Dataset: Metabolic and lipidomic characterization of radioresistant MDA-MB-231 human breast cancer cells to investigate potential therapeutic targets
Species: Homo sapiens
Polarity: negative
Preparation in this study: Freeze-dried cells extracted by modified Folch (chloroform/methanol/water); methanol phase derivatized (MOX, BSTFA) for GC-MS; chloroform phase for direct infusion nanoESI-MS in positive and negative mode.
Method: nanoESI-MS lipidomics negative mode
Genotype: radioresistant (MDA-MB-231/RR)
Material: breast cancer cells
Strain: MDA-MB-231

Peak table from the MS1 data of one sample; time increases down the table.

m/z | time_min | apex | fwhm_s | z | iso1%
631.0 | 0.72 | 4.6e3 | 11 | - | -
807.5 | 0.72 | 6.3e3 | 4 | - | -
718.7 | 0.72 | 4.5e3 | 2 | - | -
577.7 | 0.72 | 4.5e3 | 1 | - | -
593.3 | 0.72 | 3.9e3 | 10 | - | -
635.1 | 0.72 | 3.4e3 | 3 | - | -
538.9 | 0.73 | 6.8e3 | 6 | - | -
558.5 | 0.73 | 6.1e3 | 5 | - | -
509.1 | 0.73 | 5.9e3 | 10 | - | -
1064.9 | 0.73 | 3.3e3 | 3 | - | -
1014.5 | 0.73 | 2.4e3 | 6 | - | -
818.5 | 0.73 | 4.2e3 | 1 | - | -
808.2 | 0.73 | 6.4e3 | 5 | - | -
534.0 | 0.73 | 3.9e3 | 5 | - | -
596.6 | 0.73 | 3.5e3 | 2 | - | -
719.6 | 0.73 | 3.4e3 | 5 | - | -
745.6 | 0.73 | 2.8e3 | 5 | - | -
744.6 | 0.73 | 2.6e3 | 7 | - | -
596.2 | 0.73 | 5.8e3 | 5 | - | -
808.7 | 0.73 | 5.3e3 | 9 | - | -
538.0 | 0.73 | 5.2e3 | 2 | - | -
748.7 | 0.73 | 4.0e3 | 1 | 1 | 75
863.7 | 0.73 | 3.7e3 | 3 | - | -
640.1 | 0.73 | 2.6e3 | 3 | - | -
595.8 | 0.73 | 4.8e3 | 2 | - | -
591.1 | 0.73 | 4.1e3 | 9 | - | -
835.6 | 0.73 | 3.8e3 | 4 | - | -
759.8 | 0.74 | 6.2e3 | 4 | - | -
818.3 | 0.74 | 4.4e3 | 4 | 1 | 81
861.6 | 0.74 | 3.3e3 | 4 | - | -
774.3 | 0.74 | 2.7e3 | 4 | - | -
751.5 | 0.74 | 2.7e3 | 3 | - | -
642.3 | 0.74 | 2.5e3 | 5 | - | -
590.2 | 0.74 | 5.2e3 | 4 | - | -
784.0 | 0.74 | 4.3e3 | 12 | - | -
613.7 | 0.74 | 4.3e3 | 12 | - | -
624.2 | 0.74 | 3.0e3 | 7 | - | -
608.5 | 0.74 | 6.8e3 | 4 | - | -
606.9 | 0.74 | 6.4e3 | 5 | - | -
608.0 | 0.74 | 6.2e3 | 5 | - | -
558.2 | 0.74 | 5.6e3 | 7 | - | -
576.1 | 0.74 | 4.8e3 | 1 | - | -
719.6 | 0.74 | 3.7e3 | 4 | 1 | 70
549.6 | 0.74 | 3.5e3 | 2 | - | -
508.5 | 0.74 | 2.8e3 | 6 | - | -
764.5 | 0.74 | 2.7e3 | 5 | - | -
550.0 | 0.74 | 4.1e3 | 2 | - | -
762.4 | 0.74 | 3.2e3 | 6 | - | -
538.6 | 0.75 | 4.3e3 | 3 | - | -
534.4 | 0.75 | 4.3e3 | 1 | - | -
552.1 | 0.75 | 4.0e3 | 9 | - | -
566.8 | 0.75 | 3.9e3 | 4 | - | -
831.9 | 0.75 | 2.5e3 | 7 | - | -
888.7 | 0.75 | 2.4e3 | 4 | - | -
834.5 | 0.75 | 3.4e3 | 6 | - | -
1038.7 | 0.75 | 3.3e3 | 2 | 1 | 83
510.5 | 0.75 | 2.6e3 | 2 | - | -
833.1 | 0.75 | 2.5e3 | 2 | - | -
789.7 | 0.75 | 5.6e3 | 2 | - | -
721.7 | 0.75 | 2.6e3 | 2 | - | -
812.4 | 0.75 | 2.5e3 | 6 | - | -
588.0 | 0.75 | 6.0e3 | 11 | - | -
614.3 | 0.75 | 3.8e3 | 2 | - | -
766.6 | 0.75 | 3.7e3 | 4 | - | -
783.5 | 0.75 | 3.5e3 | 2 | - | -
560.0 | 0.75 | 4.9e3 | 11 | - | -
580.9 | 0.75 | 4.1e3 | 17 | - | -
636.9 | 0.75 | 3.5e3 | 1 | - | -
1064.1 | 0.75 | 2.8e3 | 7 | - | -
804.6 | 0.75 | 2.8e3 | 5 | - | -
866.4 | 0.75 | 2.7e3 | 2 | - | -
1040.3 | 0.76 | 3.1e3 | 4 | - | -
831.4 | 0.76 | 3.1e3 | 11 | - | -
605.4 | 0.76 | 2.8e3 | 3 | - | -
887.6 | 0.76 | 4.7e3 | 4 | - | -
557.2 | 0.76 | 4.5e3 | 2 | - | -
648.2 | 0.76 | 2.7e3 | 3 | - | -
553.5 | 0.76 | 2.7e3 | 1 | - | -
758.1 | 0.76 | 5.1e3 | 6 | - | -
630.8 | 0.76 | 3.9e3 | 7 | - | -
549.2 | 0.76 | 3.2e3 | 4 | - | -
510.0 | 0.76 | 3.1e3 | 3 | - | -
757.5 | 0.76 | 2.9e3 | 5 | - | -
507.1 | 0.76 | 2.7e3 | 10 | - | -
512.3 | 0.76 | 2.4e3 | 7 | - | -
540.2 | 0.76 | 4.3e3 | 10 | - | -
632.9 | 0.76 | 3.9e3 | 12 | - | -
632.2 | 0.76 | 3.6e3 | 2 | - | -
844.4 | 0.76 | 3.0e3 | 5 | 1 | 57
792.3 | 0.76 | 2.6e3 | 1 | - | -
638.0 | 0.76 | 2.6e3 | 12 | 1 | 61
595.1 | 0.76 | 4.2e3 | 9 | - | -
597.2 | 0.76 | 3.7e3 | 9 | - | -
809.9 | 0.76 | 3.1e3 | 5 | - | -
1067.8 | 0.76 | 3.1e3 | 17 | - | -
716.5 | 0.76 | 3.0e3 | 5 | - | -
568.2 | 0.77 | 5.7e3 | 9 | 1 | 35
592.1 | 0.77 | 4.5e3 | 5 | - | -
1067.4 | 0.77 | 3.2e3 | 2 | - | -
721.6 | 0.77 | 3.0e3 | 7 | - | -
